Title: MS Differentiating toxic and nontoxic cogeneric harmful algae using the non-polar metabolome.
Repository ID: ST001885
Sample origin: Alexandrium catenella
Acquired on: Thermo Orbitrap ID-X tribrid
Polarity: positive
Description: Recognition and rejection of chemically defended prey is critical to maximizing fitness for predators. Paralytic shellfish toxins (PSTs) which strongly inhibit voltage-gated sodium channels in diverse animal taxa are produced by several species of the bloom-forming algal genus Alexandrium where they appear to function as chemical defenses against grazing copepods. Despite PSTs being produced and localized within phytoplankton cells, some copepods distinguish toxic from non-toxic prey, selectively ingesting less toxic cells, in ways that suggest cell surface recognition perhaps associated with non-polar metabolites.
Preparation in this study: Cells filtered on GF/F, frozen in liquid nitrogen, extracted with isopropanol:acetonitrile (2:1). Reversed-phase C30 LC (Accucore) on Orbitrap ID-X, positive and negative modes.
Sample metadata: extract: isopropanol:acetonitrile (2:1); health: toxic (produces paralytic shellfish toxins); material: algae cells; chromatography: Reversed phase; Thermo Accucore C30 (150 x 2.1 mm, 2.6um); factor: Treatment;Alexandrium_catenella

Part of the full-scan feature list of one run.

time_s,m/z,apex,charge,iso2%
404,1118.787,1.4e6,1,-
404,1407.005,1.3e6,1,34
404,871.664,1.3e6,-,-
404,1026.776,1.2e6,1,16
404,1002.698,7.4e5,1,-
404,1098.854,6.8e5,1,-
404,1255.892,6.7e5,1,-
404,846.682,6.5e5,-,-
404,638.656,4.9e5,-,-
404,964.760,4.7e5,-,-
404,904.940,3.8e5,-,-
405,593.598,3.9e6,1,8
405,950.802,3.8e6,1,17
405,680.703,2.6e6,1,-
405,694.719,2.2e6,1,-
405,920.755,2.2e6,1,14
405,856.645,1.9e6,1,18
405,897.680,1.7e6,1,-
405,782.645,1.6e6,-,-
405,812.698,1.3e6,1,-
405,876.672,8.5e5,1,-
405,930.661,8.4e5,1,-
405,904.703,8.2e5,-,-
405,900.672,4.5e5,1,-
405,776.640,3.8e5,-,-
405,802.656,1.1e6,1,-
405,1778.359,6.8e5,-,-
405,1022.752,6.6e5,-,-
406,910.693,3.5e6,1,-
406,903.564,3.2e6,1,20
406,887.616,2.9e6,1,-
406,1405.074,1.1e6,1,33
406,1044.823,7.0e5,-,-
406,1004.792,6.7e5,1,-
406,938.723,6.1e5,1,-
406,990.833,5.7e5,-,-
406,948.786,5.5e5,-,-
406,1747.287,4.5e5,1,-
406,1335.032,4.1e5,1,-
406,872.734,4.1e5,-,-
